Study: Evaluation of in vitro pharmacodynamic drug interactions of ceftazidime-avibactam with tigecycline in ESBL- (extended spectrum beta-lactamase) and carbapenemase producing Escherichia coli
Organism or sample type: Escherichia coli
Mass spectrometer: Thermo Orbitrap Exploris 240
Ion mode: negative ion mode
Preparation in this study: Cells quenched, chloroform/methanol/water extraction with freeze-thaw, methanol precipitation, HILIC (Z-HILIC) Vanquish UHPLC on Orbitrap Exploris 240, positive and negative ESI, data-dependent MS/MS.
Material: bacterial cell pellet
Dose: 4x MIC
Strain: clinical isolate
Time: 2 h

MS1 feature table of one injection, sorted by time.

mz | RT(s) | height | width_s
99.0064 | 545 | 8.3e4 | 4
134.0474 | 546 | 1.2e5 | 67
687.0061 | 546 | 9.0e4 | 5
130.0874 | 546 | 8.0e4 | 7
304.1311 | 546 | 1.1e5 | 3
614.0822 | 547 | 4.9e5 | 7
297.2436 | 547 | 8.9e4 | 76
470.9876 | 547 | 8.7e4 | 17
141.0416 | 548 | 4.0e5 | 4
696.0851 | 548 | 2.3e5 | 10
121.0886 | 548 | 1.5e5 | 178
404.9984 | 548 | 7.0e4 | 10
166.9837 | 548 | 6.2e4 | 6
266.1146 | 548 | 2.3e5 | 4
778.0879 | 548 | 1.1e5 | 9
600.0666 | 548 | 9.4e4 | 11
129.9760 | 548 | 7.1e4 | 4
207.0420 | 549 | 1.8e6 | 11
368.0740 | 549 | 1.6e6 | 9
450.0769 | 549 | 1.4e6 | 9
532.0796 | 549 | 8.0e5 | 10
140.9942 | 549 | 7.2e5 | 11
203.0642 | 549 | 3.8e5 | 9
190.0519 | 549 | 2.6e5 | 16
299.0063 | 549 | 2.1e5 | 44
436.0614 | 549 | 1.7e5 | 14
263.0126 | 549 | 1.2e5 | 12
267.1180 | 549 | 1.4e6 | 6
286.0706 | 549 | 1.1e6 | 10
76.0315 | 549 | 2.7e5 | 12
180.0230 | 549 | 1.4e5 | 11
349.1212 | 549 | 9.5e4 | 6
431.1245 | 549 | 9.2e4 | 8
285.0671 | 549 | 8.5e4 | 7
548.0532 | 549 | 6.9e4 | 9
354.0583 | 550 | 1.3e5 | 15
206.0387 | 550 | 1.2e5 | 12
518.0640 | 550 | 1.0e5 | 14
223.0128 | 550 | 7.2e4 | 3
513.1268 | 550 | 7.2e4 | 8
682.0693 | 550 | 6.3e4 | 9
121.0611 | 551 | 3.2e5 | 11
228.0787 | 551 | 8.5e4 | 6
466.0508 | 551 | 7.1e4 | 9
142.0231 | 551 | 6.8e4 | 6
61.0181 | 551 | 2.2e6 | 8
61.9884 | 551 | 1.5e6 | 11
141.0414 | 551 | 1.8e5 | 2
367.0706 | 551 | 9.7e4 | 7
305.0118 | 552 | 1.4e5 | 6
266.0784 | 553 | 2.3e5 | 16
254.2207 | 553 | 7.0e4 | 142
328.1258 | 553 | 6.8e4 | 8
221.1548 | 554 | 1.0e5 | 25
202.0291 | 554 | 7.0e4 | 139
348.9665 | 554 | 6.8e4 | 14
375.1792 | 554 | 1.3e5 | 19
380.1241 | 555 | 7.7e4 | 9
251.0592 | 555 | 7.5e4 | 24
221.0308 | 556 | 2.3e6 | 14
265.0749 | 556 | 2.1e6 | 19
179.0383 | 556 | 4.5e5 | 34
85.0295 | 556 | 3.4e5 | 4
258.1823 | 556 | 1.7e5 | 6
448.1500 | 556 | 8.3e4 | 9
453.1255 | 556 | 7.6e4 | 5
236.1055 | 556 | 7.5e4 | 6
119.0171 | 556 | 6.7e5 | 21
140.9944 | 556 | 3.8e5 | 4
367.0891 | 556 | 1.8e5 | 7
119.0729 | 556 | 1.3e5 | 96
253.1447 | 556 | 9.8e4 | 14
267.0718 | 556 | 7.6e4 | 11
307.0676 | 557 | 2.8e5 | 9
222.0303 | 557 | 2.2e5 | 15
172.9580 | 557 | 9.0e4 | 9
167.0327 | 557 | 8.5e4 | 7
688.4916 | 557 | 8.3e4 | 17
73.0295 | 558 | 3.9e5 | 19
140.9947 | 558 | 3.5e5 | 5
352.2134 | 558 | 2.1e5 | 21
266.0744 | 558 | 9.7e4 | 18
493.0845 | 558 | 8.4e4 | 9
154.0578 | 558 | 7.5e4 | 108
303.0339 | 558 | 1.3e5 | 12
235.1214 | 558 | 9.9e4 | 19
143.9915 | 559 | 7.9e5 | 17
73.0295 | 561 | 3.5e5 | 4
119.0171 | 562 | 5.6e5 | 6
323.0446 | 563 | 2.6e5 | 13
140.9941 | 563 | 3.1e5 | 9
234.9759 | 563 | 8.9e4 | 56
158.9392 | 564 | 2.7e5 | 6
112.9857 | 564 | 1.1e5 | 71
61.0181 | 564 | 2.2e6 | 4
85.9997 | 564 | 8.4e4 | 256
425.0587 | 564 | 7.3e4 | 10
106.0412 | 565 | 1.2e5 | 3
155.0019 | 566 | 2.7e5 | 39
116.9726 | 566 | 2.6e5 | 3
83.0251 | 567 | 4.4e5 | 15
141.0136 | 568 | 2.8e5 | 7
141.0401 | 568 | 2.3e5 | 10
68.0142 | 568 | 7.2e4 | 20
129.9760 | 568 | 1.7e5 | 16
116.9726 | 569 | 2.7e5 | 5
141.0137 | 569 | 2.6e5 | 13
201.0256 | 569 | 9.5e5 | 143
274.0683 | 569 | 1.0e5 | 7
247.0573 | 570 | 8.7e4 | 7
169.0556 | 570 | 7.2e4 | 9
217.0031 | 572 | 8.3e5 | 205
83.0251 | 572 | 5.2e5 | 7
61.0182 | 573 | 2.0e6 | 4
141.0407 | 573 | 9.6e4 | 8
140.9940 | 574 | 1.8e5 | 7
156.9910 | 575 | 8.1e5 | 144
132.8680 | 575 | 2.1e5 | 11
344.0406 | 576 | 2.8e5 | 6
140.9939 | 576 | 1.5e5 | 9
203.0232 | 576 | 1.4e5 | 134
83.0251 | 578 | 4.2e5 | 7
89.0245 | 578 | 3.4e5 | 28
168.0028 | 578 | 6.7e4 | 31
61.0181 | 579 | 2.1e6 | 7
202.0264 | 580 | 1.2e5 | 139
83.0251 | 581 | 4.4e5 | 6
119.9471 | 583 | 2.1e5 | 38
77.0285 | 584 | 3.4e5 | 2
132.8680 | 584 | 2.7e5 | 13
61.0181 | 584 | 2.0e6 | 6
73.0295 | 585 | 3.7e5 | 9
77.0285 | 586 | 1.6e6 | 3
141.0193 | 587 | 3.7e5 | 3
172.9580 | 587 | 2.5e5 | 108
146.9682 | 587 | 1.1e5 | 3
141.0394 | 587 | 1.0e5 | 5
455.0977 | 587 | 9.7e4 | 9
293.0286 | 587 | 8.7e4 | 9
91.0302 | 587 | 8.2e4 | 109
388.0743 | 587 | 8.1e4 | 14
148.9703 | 587 | 7.3e4 | 31
159.0317 | 588 | 3.6e5 | 7
89.0245 | 588 | 3.3e5 | 9
162.0062 | 588 | 1.6e5 | 7
179.0383 | 588 | 1.3e5 | 13
320.0476 | 588 | 1.1e5 | 10
74.0248 | 588 | 1.3e5 | 8
140.9944 | 588 | 9.8e4 | 4
323.0380 | 588 | 8.0e4 | 6
121.9442 | 589 | 7.3e4 | 37
83.0251 | 589 | 4.4e5 | 9
77.0285 | 590 | 1.6e6 | 4
134.8663 | 591 | 1.0e5 | 100
61.0181 | 591 | 2.0e6 | 4
132.8680 | 591 | 2.9e5 | 3
65.0146 | 592 | 1.7e5 | 52
73.0295 | 593 | 3.5e5 | 3
264.0338 | 593 | 7.8e4 | 18
141.0404 | 593 | 8.9e4 | 5
145.0619 | 593 | 7.5e4 | 8
89.0245 | 594 | 3.3e5 | 8
132.8680 | 594 | 2.8e5 | 3
61.0181 | 595 | 2.0e6 | 4
155.0019 | 595 | 3.1e5 | 22
61.0183 | 596 | 2.0e6 | 2
179.0562 | 597 | 2.7e5 | 26
140.9939 | 597 | 9.3e4 | 14
160.0824 | 598 | 8.4e5 | 6
160.0824 | 601 | 1.1e6 | 4
73.0295 | 601 | 3.8e5 | 12
132.8680 | 601 | 3.2e5 | 8
179.0383 | 601 | 1.1e5 | 6
125.0433 | 601 | 3.7e5 | 7
284.1365 | 601 | 3.2e5 | 6
134.8650 | 601 | 1.6e5 | 104
130.9923 | 601 | 1.4e5 | 7
180.9237 | 601 | 1.1e5 | 51
136.8634 | 601 | 8.1e4 | 34
60.0180 | 602 | 1.1e5 | 7
141.0198 | 603 | 2.9e5 | 9
146.9680 | 603 | 8.4e4 | 3
235.9738 | 605 | 1.6e5 | 142
242.0856 | 605 | 1.4e5 | 45
136.8633 | 605 | 7.2e4 | 7
125.9005 | 605 | 6.8e4 | 250
61.0182 | 605 | 1.9e6 | 3
108.0425 | 606 | 9.3e5 | 2
89.0245 | 606 | 3.6e5 | 30
61.0181 | 606 | 2.1e6 | 4
155.0019 | 606 | 3.3e5 | 9
250.9817 | 606 | 1.2e5 | 54
784.1491 | 606 | 6.6e4 | 6
83.0251 | 607 | 3.8e5 | 15
61.0181 | 608 | 2.0e6 | 8
272.0487 | 608 | 9.0e4 | 9
160.0825 | 609 | 2.3e6 | 20
245.0600 | 609 | 4.5e5 | 19
291.1141 | 609 | 2.0e5 | 8
107.0392 | 609 | 1.1e5 | 7
